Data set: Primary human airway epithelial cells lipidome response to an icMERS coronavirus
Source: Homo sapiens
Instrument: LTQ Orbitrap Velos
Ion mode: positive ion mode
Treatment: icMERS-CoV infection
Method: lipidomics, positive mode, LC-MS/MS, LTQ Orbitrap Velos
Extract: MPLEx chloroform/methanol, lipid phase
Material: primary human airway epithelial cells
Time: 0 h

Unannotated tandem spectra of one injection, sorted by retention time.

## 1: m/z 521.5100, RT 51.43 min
265.2715 -> I=100
264.2682 -> I=93
283.2822 -> I=22
282.2787 -> I=21
252.2682 -> I=12
253.2717 -> I=12
521.5095 -> I=4
503.5023 -> I=3
95.0854 -> I=3
256.2627 -> I=3
257.2668 -> I=2
121.1009 -> I=2

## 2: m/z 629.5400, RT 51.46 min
340.3121 -> I=100
341.3167 -> I=66
339.3186 -> I=54
611.5631 -> I=11
272.2425 -> I=8
347.3153 -> I=6
271.2372 -> I=6
265.2576 -> I=4
273.3028 -> I=4
291.3560 -> I=3
612.5624 -> I=3
555.6564 -> I=2
206.1861 -> I=2
517.4987 -> I=2
346.3744 -> I=2
205.2488 -> I=2
342.1937 -> I=2

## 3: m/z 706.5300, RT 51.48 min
184.0730 -> I=100
185.0766 -> I=24
186.0774 -> I=10
124.9996 -> I=2

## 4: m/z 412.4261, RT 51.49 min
394.3966 -> I=100
395.3469 -> I=13
301.1080 -> I=6
384.4277 -> I=6
338.4138 -> I=5
352.4060 -> I=4
380.4149 -> I=4
326.3795 -> I=3
354.1740 -> I=3
328.4026 -> I=2
370.2943 -> I=2
376.3674 -> I=2
396.2182 -> I=2

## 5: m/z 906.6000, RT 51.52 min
888.7026 -> I=100
848.8441 -> I=75
889.9384 -> I=51
429.1827 -> I=50
646.6630 -> I=34
355.1793 -> I=31
582.6744 -> I=30
830.8282 -> I=19
587.4950 -> I=18
372.0529 -> I=18
601.6736 -> I=17
788.8427 -> I=17
775.8829 -> I=17
846.8093 -> I=16
721.9935 -> I=15
828.7738 -> I=13
730.8385 -> I=13
650.8977 -> I=13
341.1150 -> I=13
449.3175 -> I=12
862.6624 -> I=12
506.0292 -> I=12

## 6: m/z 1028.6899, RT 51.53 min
1010.8273 -> I=100
522.6670 -> I=18
866.8688 -> I=14
1012.0548 -> I=11
968.9247 -> I=9
523.6611 -> I=7
970.8466 -> I=7
992.9183 -> I=7
865.7676 -> I=7
957.8350 -> I=6
565.8116 -> I=6
842.1936 -> I=5
521.6683 -> I=5
843.9133 -> I=5
951.9659 -> I=5
336.0844 -> I=5
609.9457 -> I=5
966.9857 -> I=4
641.6183 -> I=4
704.5864 -> I=4
660.4569 -> I=4
849.6989 -> I=4

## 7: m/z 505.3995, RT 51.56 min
487.4317 -> I=100
469.6773 -> I=20
488.3205 -> I=19
447.3746 -> I=18
283.1604 -> I=15
256.3127 -> I=9
193.1295 -> I=8
445.3731 -> I=8
167.1876 -> I=8
221.2293 -> I=6
341.9456 -> I=5
389.4612 -> I=5
179.0721 -> I=5
497.2109 -> I=5
347.4219 -> I=5
430.3418 -> I=4
299.2435 -> I=4
496.3000 -> I=4
410.2428 -> I=4
489.1779 -> I=4
365.4462 -> I=4
169.0781 -> I=3

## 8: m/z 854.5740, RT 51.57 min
837.0116 -> I=100
837.7726 -> I=36
796.5970 -> I=16
783.9114 -> I=14
684.8768 -> I=13
724.5278 -> I=11
598.4193 -> I=11
792.7092 -> I=11
803.6078 -> I=11
810.8599 -> I=11
811.7096 -> I=11
526.4966 -> I=10
798.2278 -> I=9
660.1039 -> I=9
746.6567 -> I=8
778.6089 -> I=8
637.3683 -> I=8
720.6720 -> I=8
575.7871 -> I=8
556.6977 -> I=7
202.1080 -> I=7
818.7104 -> I=7

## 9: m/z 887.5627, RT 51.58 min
283.0185 -> I=100
627.5355 -> I=47
284.0224 -> I=42
605.5380 -> I=17
285.0233 -> I=16
184.0722 -> I=14
883.9208 -> I=8
106.8949 -> I=7
377.0125 -> I=7
777.3328 -> I=7
429.3288 -> I=7
628.4550 -> I=7
445.2202 -> I=7
613.0413 -> I=6
148.0792 -> I=6
445.5161 -> I=6
572.3191 -> I=6
136.0554 -> I=6
336.2122 -> I=5

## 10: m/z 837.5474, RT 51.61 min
706.6127 -> I=100
707.6035 -> I=40
819.7455 -> I=38
678.5405 -> I=37
652.6482 -> I=32
705.6212 -> I=24
578.7054 -> I=13
676.5919 -> I=13
778.7159 -> I=11
183.9996 -> I=11
577.6233 -> I=10
704.8051 -> I=9
499.3421 -> I=8
820.5903 -> I=8
677.6025 -> I=7
760.5349 -> I=7
663.6777 -> I=7
356.9938 -> I=7
628.6489 -> I=6
739.6937 -> I=6
186.1623 -> I=5
802.1904 -> I=5

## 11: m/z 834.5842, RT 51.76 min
704.5674 -> I=100
675.5568 -> I=65
703.5846 -> I=43
720.5424 -> I=18
184.0435 -> I=13
702.6028 -> I=12
788.6737 -> I=8
660.5436 -> I=7
674.7357 -> I=5
676.5139 -> I=5
563.4732 -> I=3
548.4258 -> I=2
576.4875 -> I=2
816.8275 -> I=2

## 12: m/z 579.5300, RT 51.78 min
266.2609 -> I=100
265.2543 -> I=94
239.2139 -> I=54
240.2199 -> I=53
342.3341 -> I=44
322.3160 -> I=42
321.3006 -> I=34
504.5691 -> I=31
341.3319 -> I=25
237.2337 -> I=22
248.2543 -> I=21
267.2400 -> I=21
238.2041 -> I=20
247.2423 -> I=19
135.0906 -> I=16
151.1350 -> I=12
123.0802 -> I=10
137.0881 -> I=10
221.2493 -> I=10
149.1940 -> I=10
343.2925 -> I=8
219.2444 -> I=8

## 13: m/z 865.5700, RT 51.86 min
847.7686 -> I=100
605.7032 -> I=35
848.6870 -> I=28
552.6979 -> I=23
734.6310 -> I=23
501.3339 -> I=17
577.7098 -> I=16
578.6150 -> I=15
354.3558 -> I=14
733.7661 -> I=13
583.4888 -> I=13
830.9402 -> I=12
353.3937 -> I=11
568.8687 -> I=11
541.7089 -> I=10
829.7229 -> I=10
805.7719 -> I=9
340.3930 -> I=9
403.2880 -> I=9
806.7526 -> I=9
609.5204 -> I=8
339.3951 -> I=8

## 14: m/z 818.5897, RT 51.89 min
800.7552 -> I=100
633.8292 -> I=67
635.5314 -> I=41
801.9170 -> I=23
783.4315 -> I=13
688.5315 -> I=12
759.6692 -> I=11
184.0535 -> I=10
760.5256 -> I=8
733.5006 -> I=8
758.8914 -> I=8
642.3803 -> I=7
660.5577 -> I=7
663.5729 -> I=7
311.2656 -> I=6
659.5223 -> I=6
538.3101 -> I=6
544.5400 -> I=5
577.6198 -> I=5
740.4390 -> I=5
631.7633 -> I=5
664.5389 -> I=5

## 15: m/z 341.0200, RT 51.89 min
325.0613 -> I=100
266.3055 -> I=60
323.2929 -> I=49
325.9546 -> I=40
248.2555 -> I=20
285.3343 -> I=18
281.3163 -> I=16
149.1362 -> I=13
265.2515 -> I=13
324.2484 -> I=11
267.1997 -> I=11
111.1182 -> I=10
299.3255 -> I=10
275.2978 -> I=9
83.1000 -> I=8
109.1172 -> I=8
95.0430 -> I=8
209.1994 -> I=7
305.2161 -> I=7
326.9583 -> I=6
268.2231 -> I=6
163.8554 -> I=5

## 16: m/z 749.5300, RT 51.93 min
184.0405 -> I=100
731.5266 -> I=40
564.6877 -> I=38
185.0686 -> I=36
732.6012 -> I=17
186.0812 -> I=15
577.7079 -> I=14
673.7054 -> I=13
690.6752 -> I=13
693.3485 -> I=8
689.7306 -> I=7
608.7829 -> I=7
496.4264 -> I=6
661.5592 -> I=6
630.5807 -> I=6
691.8478 -> I=6
713.5743 -> I=5
672.7849 -> I=4
497.4800 -> I=4
453.4076 -> I=4
723.7186 -> I=4
495.4949 -> I=3

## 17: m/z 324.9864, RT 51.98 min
307.2923 -> I=100
289.3483 -> I=32
269.2472 -> I=29
306.3460 -> I=29
297.1850 -> I=19
279.1464 -> I=17
293.2430 -> I=16
265.1716 -> I=12
267.2489 -> I=9
281.2225 -> I=8
234.9536 -> I=7
210.1145 -> I=7
251.3065 -> I=7
278.3032 -> I=7
308.3158 -> I=7
249.1800 -> I=6
255.2149 -> I=6
219.1509 -> I=6
282.2735 -> I=6
283.2427 -> I=5
105.1016 -> I=5
95.0968 -> I=5

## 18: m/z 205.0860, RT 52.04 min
149.1125 -> I=100
187.2344 -> I=18
164.0154 -> I=14
169.1910 -> I=13
123.1288 -> I=9
188.1317 -> I=3
121.1213 -> I=3
108.8784 -> I=2
199.8161 -> I=2

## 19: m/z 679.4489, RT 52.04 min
605.3759 -> I=100
549.3131 -> I=85
184.0732 -> I=49
661.4382 -> I=41
493.2504 -> I=18
495.2658 -> I=11
551.3283 -> I=8
185.0768 -> I=6
567.3240 -> I=2
607.3917 -> I=2

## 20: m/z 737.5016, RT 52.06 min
184.0730 -> I=100
639.4393 -> I=34
185.0765 -> I=17
554.4892 -> I=14
186.0782 -> I=8
605.3729 -> I=6
678.4787 -> I=6
327.1740 -> I=5
661.4438 -> I=4
377.1523 -> I=3
535.3957 -> I=3
127.9629 -> I=3
369.1400 -> I=3
617.0013 -> I=3
123.1116 -> I=3
450.8103 -> I=3
466.3572 -> I=3
188.2289 -> I=3
126.9832 -> I=3
424.7428 -> I=3
371.1093 -> I=2
596.4946 -> I=2

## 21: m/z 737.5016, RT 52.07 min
679.5349 -> I=100
639.5313 -> I=79
678.6649 -> I=61
552.6771 -> I=55
596.6305 -> I=38
184.0435 -> I=37
719.6326 -> I=30
720.6790 -> I=13
677.5911 -> I=12
661.5172 -> I=9
551.6516 -> I=8
185.0264 -> I=7
650.6150 -> I=7
718.7460 -> I=7
483.3333 -> I=6
595.5491 -> I=5
729.2130 -> I=5
702.6952 -> I=4
499.3922 -> I=4
554.6244 -> I=4
618.6379 -> I=4
481.3290 -> I=3

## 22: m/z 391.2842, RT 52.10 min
279.1531 -> I=100
148.9952 -> I=84
113.0912 -> I=37
167.0296 -> I=22
261.1566 -> I=19
71.1021 -> I=12
373.4239 -> I=8
260.0106 -> I=4
279.7895 -> I=4

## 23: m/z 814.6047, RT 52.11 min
629.7401 -> I=100
184.0661 -> I=73
796.7566 -> I=23
628.6263 -> I=18
756.8534 -> I=10
627.7032 -> I=8
184.9968 -> I=5
673.7292 -> I=4
755.6686 -> I=4
738.9796 -> I=4
797.6438 -> I=4
461.4713 -> I=4
630.5803 -> I=3
716.8638 -> I=3
778.7174 -> I=3
754.8345 -> I=2
462.4471 -> I=2
476.3943 -> I=2
798.4795 -> I=2
475.3693 -> I=2
725.2677 -> I=2
642.6691 -> I=2

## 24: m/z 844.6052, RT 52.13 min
264.2682 -> I=100
252.2681 -> I=14
282.2788 -> I=13
184.0731 -> I=11
504.5180 -> I=3
520.5131 -> I=2

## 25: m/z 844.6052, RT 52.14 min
502.5478 -> I=100
520.5686 -> I=98
264.2572 -> I=77
682.6328 -> I=64
659.6780 -> I=37
504.6619 -> I=12
826.7380 -> I=10
786.7754 -> I=4
603.6241 -> I=4
490.6542 -> I=3
256.2694 -> I=3
521.6339 -> I=3
282.3495 -> I=3
562.3085 -> I=3
785.6031 -> I=2

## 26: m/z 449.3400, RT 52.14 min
433.1436 -> I=100
431.5039 -> I=72
291.1537 -> I=27
290.1487 -> I=24
141.1562 -> I=21
309.2912 -> I=19
289.2847 -> I=16
143.1828 -> I=8
308.3595 -> I=7
99.0882 -> I=7
389.3965 -> I=7
373.3597 -> I=6
123.1336 -> I=5
100.1100 -> I=5
263.2845 -> I=5
345.0876 -> I=4
433.8693 -> I=4
207.1800 -> I=3
427.0205 -> I=3
191.2363 -> I=3
330.2183 -> I=3
403.3472 -> I=3

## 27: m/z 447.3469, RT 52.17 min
289.0838 -> I=100
141.1021 -> I=69
431.1411 -> I=64
307.2049 -> I=33
99.0934 -> I=18
85.1067 -> I=16
149.1035 -> I=7
431.8001 -> I=3
430.3802 -> I=3
343.1607 -> I=3
429.4592 -> I=3

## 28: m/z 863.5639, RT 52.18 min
732.6801 -> I=100
603.6730 -> I=81
845.6487 -> I=53
731.6327 -> I=32
846.6637 -> I=12
718.5516 -> I=10
607.4758 -> I=9
701.8264 -> I=8
778.7883 -> I=7
521.6326 -> I=6
525.3468 -> I=5
829.0339 -> I=5
678.6652 -> I=4
683.7384 -> I=4
803.7223 -> I=4
805.9269 -> I=3
730.6061 -> I=3
339.4010 -> I=3
817.6062 -> I=3
457.1621 -> I=3
575.3784 -> I=3
625.4177 -> I=3

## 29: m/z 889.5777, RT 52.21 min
758.6393 -> I=100
629.7448 -> I=62
757.7090 -> I=29
871.7520 -> I=21
581.4559 -> I=11
607.2375 -> I=7
628.6205 -> I=7
872.6935 -> I=6
759.6223 -> I=5
864.0228 -> I=4
627.6504 -> I=4
647.5916 -> I=4
788.3768 -> I=3
836.0354 -> I=3
597.5690 -> I=3
625.5393 -> I=3
831.7576 -> I=3
854.7717 -> I=3
857.8148 -> I=3
829.3950 -> I=3
808.4714 -> I=3
604.5835 -> I=3

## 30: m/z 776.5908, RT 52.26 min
718.6344 -> I=100
184.0298 -> I=54
556.5964 -> I=39
717.6229 -> I=29
591.6460 -> I=22
577.7128 -> I=13
758.5714 -> I=11
759.6517 -> I=5
184.8822 -> I=4
522.5315 -> I=3
593.5899 -> I=3

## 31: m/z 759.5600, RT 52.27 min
184.0428 -> I=100
185.0335 -> I=38
186.0650 -> I=23
741.5382 -> I=5
504.2636 -> I=5
281.0450 -> I=4
187.0682 -> I=3
503.1598 -> I=3
282.0137 -> I=3
430.1595 -> I=3
429.1304 -> I=2

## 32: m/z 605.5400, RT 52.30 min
549.3449 -> I=100
266.2910 -> I=28
265.3005 -> I=27
267.2415 -> I=14
320.2801 -> I=9
321.2868 -> I=9
530.6299 -> I=8
348.2821 -> I=8
319.3037 -> I=7
531.5637 -> I=7
247.2097 -> I=7
263.2342 -> I=7
248.2147 -> I=6
322.3171 -> I=6
587.6005 -> I=6
292.3198 -> I=6
264.2966 -> I=6
149.0749 -> I=6
347.3122 -> I=6
135.0654 -> I=5
249.2951 -> I=5
291.3192 -> I=4

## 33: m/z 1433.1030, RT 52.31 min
913.6984 -> I=100
730.6158 -> I=90
703.6438 -> I=65
744.7173 -> I=11
913.0757 -> I=9
914.3185 -> I=5
685.5753 -> I=3
717.7768 -> I=3

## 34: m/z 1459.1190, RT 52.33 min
939.6691 -> I=100
756.6343 -> I=86
703.6346 -> I=58
770.6554 -> I=9
717.7756 -> I=4
940.3499 -> I=4
685.6948 -> I=2

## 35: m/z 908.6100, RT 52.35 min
603.5846 -> I=100
649.6481 -> I=54
890.7632 -> I=49
648.5936 -> I=15
627.7439 -> I=14
584.7111 -> I=13
283.1298 -> I=13
850.7817 -> I=11
287.0642 -> I=11
429.1805 -> I=10
776.6199 -> I=10
873.7988 -> I=9
668.2391 -> I=8
814.8568 -> I=8
848.7932 -> I=8
849.8257 -> I=7
429.9283 -> I=7
725.6570 -> I=7
723.6378 -> I=6
593.6945 -> I=6
431.1437 -> I=6
653.6132 -> I=6

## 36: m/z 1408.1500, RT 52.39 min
704.6617 -> I=100
887.7655 -> I=69
703.6965 -> I=67
705.6471 -> I=50
888.7300 -> I=44
886.6918 -> I=31
718.6591 -> I=3
686.6172 -> I=3
717.6676 -> I=2
687.6406 -> I=2

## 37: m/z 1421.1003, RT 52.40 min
901.6948 -> I=100
718.6455 -> I=76
703.6819 -> I=58
732.6473 -> I=8
717.7103 -> I=6
902.4423 -> I=3
685.7213 -> I=2
886.8114 -> I=2
719.5388 -> I=2

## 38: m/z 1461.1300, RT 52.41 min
940.7831 -> I=100
757.6931 -> I=84
939.7762 -> I=56
941.7706 -> I=55
704.6976 -> I=53
756.7144 -> I=50
703.6816 -> I=41
758.6837 -> I=33
730.6777 -> I=23
705.6914 -> I=19
731.6772 -> I=14
771.6895 -> I=9
770.7207 -> I=6
772.7393 -> I=5
718.6941 -> I=3
1402.2714 -> I=3
887.8608 -> I=3
756.0956 -> I=2
744.7966 -> I=2
686.6641 -> I=2
685.6630 -> I=2

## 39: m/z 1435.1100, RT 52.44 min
914.7102 -> I=100
731.6572 -> I=78
730.6633 -> I=61
915.7069 -> I=58
913.6958 -> I=52
704.6660 -> I=52
732.6411 -> I=44
703.6918 -> I=44
705.6624 -> I=26
745.7086 -> I=8
744.7162 -> I=6
746.6569 -> I=4
717.8481 -> I=3
718.7913 -> I=3
686.6775 -> I=2
719.7301 -> I=2

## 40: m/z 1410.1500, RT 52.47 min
184.0730 -> I=100
185.0767 -> I=23
186.0774 -> I=12
124.9996 -> I=6
98.9840 -> I=2

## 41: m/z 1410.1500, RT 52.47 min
705.6874 -> I=100
704.7148 -> I=88
888.7650 -> I=64
889.7720 -> I=62
706.6942 -> I=60
887.7803 -> I=39
703.7119 -> I=28
890.7753 -> I=22
707.6650 -> I=17
886.7653 -> I=10
719.7295 -> I=5
718.7717 -> I=3
687.7518 -> I=3
720.7435 -> I=2
686.7140 -> I=2

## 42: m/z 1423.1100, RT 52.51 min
902.7610 -> I=100
719.6523 -> I=80
903.7314 -> I=61
718.6795 -> I=55
704.6821 -> I=52
901.7622 -> I=48
703.7047 -> I=39
720.6476 -> I=33
705.6856 -> I=30
733.7407 -> I=7
732.6581 -> I=6
734.7119 -> I=4
717.8259 -> I=4
1364.1880 -> I=3

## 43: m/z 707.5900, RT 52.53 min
184.0731 -> I=100
186.0775 -> I=48
185.0768 -> I=45
187.0810 -> I=12
124.9997 -> I=4

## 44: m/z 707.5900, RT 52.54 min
184.0201 -> I=100
185.0143 -> I=59
185.9874 -> I=58
689.7607 -> I=19
187.0136 -> I=14
688.7804 -> I=8
687.6855 -> I=3
188.0562 -> I=3
583.3875 -> I=2

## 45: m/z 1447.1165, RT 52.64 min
927.7428 -> I=100
744.6766 -> I=100
928.7340 -> I=92
745.6677 -> I=70
703.6486 -> I=65
704.6573 -> I=39
730.6615 -> I=17
718.6697 -> I=13
758.7558 -> I=9
759.6370 -> I=7
717.7806 -> I=5
746.3383 -> I=4
743.6860 -> I=3
1389.2076 -> I=3
686.7296 -> I=3
886.8596 -> I=3
848.7634 -> I=2

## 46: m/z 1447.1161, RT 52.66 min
927.7384 -> I=100
744.6611 -> I=94
703.6529 -> I=64
758.6622 -> I=11
926.8667 -> I=9
743.7014 -> I=4
742.6251 -> I=4
745.3137 -> I=3
717.6767 -> I=3
685.7395 -> I=3
928.6886 -> I=3
868.6859 -> I=3

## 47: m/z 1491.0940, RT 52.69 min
971.8644 -> I=100
788.6863 -> I=88
703.6053 -> I=84
970.7435 -> I=83
969.7632 -> I=50
787.6672 -> I=46
704.7092 -> I=44
786.6990 -> I=41
705.7367 -> I=15
802.8131 -> I=13
801.7747 -> I=8
731.6948 -> I=7
760.7426 -> I=7
730.6695 -> I=5
1432.4031 -> I=5
718.7297 -> I=5
734.7065 -> I=4
744.6228 -> I=4
800.7748 -> I=4
887.7333 -> I=4
786.0690 -> I=4
886.7263 -> I=4

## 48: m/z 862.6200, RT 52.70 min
844.6899 -> I=100
731.7189 -> I=84
520.5901 -> I=49
730.7098 -> I=15
538.5543 -> I=13
745.6997 -> I=11
502.7203 -> I=5
700.7686 -> I=4
744.8689 -> I=4
677.8483 -> I=4
845.6566 -> I=3
519.6799 -> I=3
682.8485 -> I=2

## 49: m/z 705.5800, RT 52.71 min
184.0730 -> I=100
185.0767 -> I=27
186.0774 -> I=11
124.9996 -> I=2

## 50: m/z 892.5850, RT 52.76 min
761.7874 -> I=100
874.8651 -> I=40
632.6825 -> I=29
875.7261 -> I=20
832.7878 -> I=15
703.8110 -> I=13
723.2477 -> I=12
582.7119 -> I=11
760.7506 -> I=11
679.4468 -> I=10
834.9589 -> I=9
602.6539 -> I=9
773.7058 -> I=9
332.1738 -> I=9
652.4313 -> I=9
775.8073 -> I=7
532.3831 -> I=7
516.4293 -> I=7
856.7578 -> I=7
631.7629 -> I=6
536.4976 -> I=6
726.8317 -> I=6

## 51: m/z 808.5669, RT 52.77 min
650.5363 -> I=100
621.5339 -> I=67
184.0442 -> I=60
649.5656 -> I=50
666.5288 -> I=44
537.4210 -> I=44
762.7046 -> I=34
678.5925 -> I=18
606.4532 -> I=15
648.5762 -> I=13
222.1456 -> I=11
620.5698 -> I=11
726.6407 -> I=10
694.6532 -> I=9
749.6073 -> I=8
622.5440 -> I=8
477.3636 -> I=6
478.4337 -> I=6
550.4944 -> I=6
677.6400 -> I=6
634.5895 -> I=5
341.1391 -> I=5

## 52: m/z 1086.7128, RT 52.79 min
600.6729 -> I=100
703.6929 -> I=97
924.7848 -> I=33
762.7454 -> I=25
582.7692 -> I=20
827.0662 -> I=11
1068.7465 -> I=10
704.7197 -> I=9
827.7047 -> I=9
722.6461 -> I=3
582.1306 -> I=3
761.6345 -> I=3
958.1158 -> I=3
872.6442 -> I=3
923.7168 -> I=3
744.8755 -> I=3
730.7238 -> I=3
763.8448 -> I=2
736.3179 -> I=2
633.6665 -> I=2
289.3317 -> I=2
760.5685 -> I=2

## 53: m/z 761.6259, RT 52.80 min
184.0729 -> I=100
577.5187 -> I=89
185.0766 -> I=19
703.5657 -> I=8
428.8350 -> I=6
478.0447 -> I=5
423.4260 -> I=5
235.7788 -> I=5
95.0854 -> I=5
112.0732 -> I=5
111.1165 -> I=5
556.7941 -> I=5
265.2505 -> I=5
147.0420 -> I=4
98.0077 -> I=4

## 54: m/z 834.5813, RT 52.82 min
675.5476 -> I=100
703.6296 -> I=41
704.5631 -> I=38
676.5283 -> I=32
184.0251 -> I=17
720.5750 -> I=16
788.6952 -> I=15
647.5394 -> I=14
660.5275 -> I=14
674.5361 -> I=9
563.3831 -> I=9
662.5709 -> I=7
702.7141 -> I=6
633.5964 -> I=4
692.6970 -> I=4
646.5717 -> I=3
576.4861 -> I=2
661.5016 -> I=2
618.5184 -> I=2
522.4047 -> I=2

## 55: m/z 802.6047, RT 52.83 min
743.5122 -> I=100
184.0588 -> I=79
603.7435 -> I=52
784.7711 -> I=29
617.5100 -> I=26
619.6370 -> I=11
683.6068 -> I=10
785.6726 -> I=10
503.4656 -> I=10
744.6091 -> I=8
504.4124 -> I=7
522.4233 -> I=7
653.6575 -> I=5
445.3528 -> I=4
185.2120 -> I=4
618.1576 -> I=3
444.2783 -> I=3
786.5415 -> I=3
777.5559 -> I=3
766.8777 -> I=2
661.8016 -> I=2
496.4775 -> I=2

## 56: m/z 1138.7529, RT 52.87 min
729.3193 -> I=100
785.3718 -> I=89
841.3480 -> I=71
731.5382 -> I=62
675.4554 -> I=48
563.2898 -> I=34
619.4086 -> I=28
787.4904 -> I=19
897.6608 -> I=16
897.0425 -> I=13
843.6309 -> I=10
784.0533 -> I=8
953.7061 -> I=6
879.6074 -> I=5
839.9207 -> I=5
952.9706 -> I=4
899.8145 -> I=3
786.1550 -> I=2
676.4426 -> I=2
727.1188 -> I=2

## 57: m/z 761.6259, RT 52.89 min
184.0775 -> I=100
576.5909 -> I=16
185.0811 -> I=12
504.5497 -> I=10
743.8961 -> I=8
593.6331 -> I=6
186.1787 -> I=4
629.8538 -> I=4
685.5383 -> I=4
744.6764 -> I=4
419.4651 -> I=3
523.4523 -> I=3
620.6370 -> I=3
283.0891 -> I=3
705.5020 -> I=3
761.6232 -> I=3
282.1127 -> I=3
547.5094 -> I=3

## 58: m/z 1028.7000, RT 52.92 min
866.6940 -> I=100
541.7085 -> I=99
542.6597 -> I=78
540.6888 -> I=71
1010.8680 -> I=56
865.7522 -> I=42
704.6160 -> I=33
523.7178 -> I=26
703.3937 -> I=22
796.7930 -> I=16
524.7050 -> I=14
1011.8124 -> I=9
436.1273 -> I=8
803.9751 -> I=7
560.5624 -> I=7
834.4554 -> I=6
522.7041 -> I=6
928.0732 -> I=6
864.1030 -> I=5
634.3318 -> I=5
969.0612 -> I=4
981.4852 -> I=4

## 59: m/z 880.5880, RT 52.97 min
862.7605 -> I=100
863.8097 -> I=48
822.4612 -> I=25
765.7197 -> I=18
669.4651 -> I=18
844.7615 -> I=16
641.5025 -> I=16
837.9321 -> I=16
556.7003 -> I=15
604.0522 -> I=15
742.5759 -> I=14
206.9319 -> I=14
850.1576 -> I=14
184.1811 -> I=13
852.0969 -> I=12
729.6976 -> I=12
839.5167 -> I=11
501.5800 -> I=10
726.8759 -> I=10
778.7563 -> I=10
820.5897 -> I=10
837.0504 -> I=9

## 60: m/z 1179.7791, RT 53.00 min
1162.1282 -> I=100
826.4545 -> I=80
1163.1720 -> I=46
660.4715 -> I=34
1124.7964 -> I=33
747.3799 -> I=28
925.7467 -> I=28
270.1952 -> I=28
997.1742 -> I=23
825.3850 -> I=23
1119.9449 -> I=21
596.9435 -> I=20
703.7085 -> I=19
263.2394 -> I=17
661.5942 -> I=16
1082.3179 -> I=15
857.8036 -> I=14
833.8181 -> I=13
377.2263 -> I=13
807.5974 -> I=12
1038.8934 -> I=12
459.2860 -> I=10

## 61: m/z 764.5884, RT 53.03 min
184.0730 -> I=100
185.0758 -> I=13
579.5240 -> I=11
623.5081 -> I=5
186.0777 -> I=5
666.4645 -> I=3
417.6596 -> I=2
95.0855 -> I=2
339.0624 -> I=2

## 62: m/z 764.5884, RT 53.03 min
579.5978 -> I=100
706.6107 -> I=68
623.5986 -> I=30
578.8014 -> I=17
746.6917 -> I=15
577.5302 -> I=14
184.0851 -> I=14
666.5486 -> I=6
705.5974 -> I=5
582.5205 -> I=3
581.3751 -> I=3
721.6331 -> I=3
747.7242 -> I=3
603.7421 -> I=3
580.3445 -> I=2
624.5859 -> I=2
592.7761 -> I=2

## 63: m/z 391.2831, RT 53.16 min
149.0486 -> I=100
279.1710 -> I=98
113.1230 -> I=31
167.0268 -> I=19
261.0875 -> I=18
71.0912 -> I=12
251.1676 -> I=3
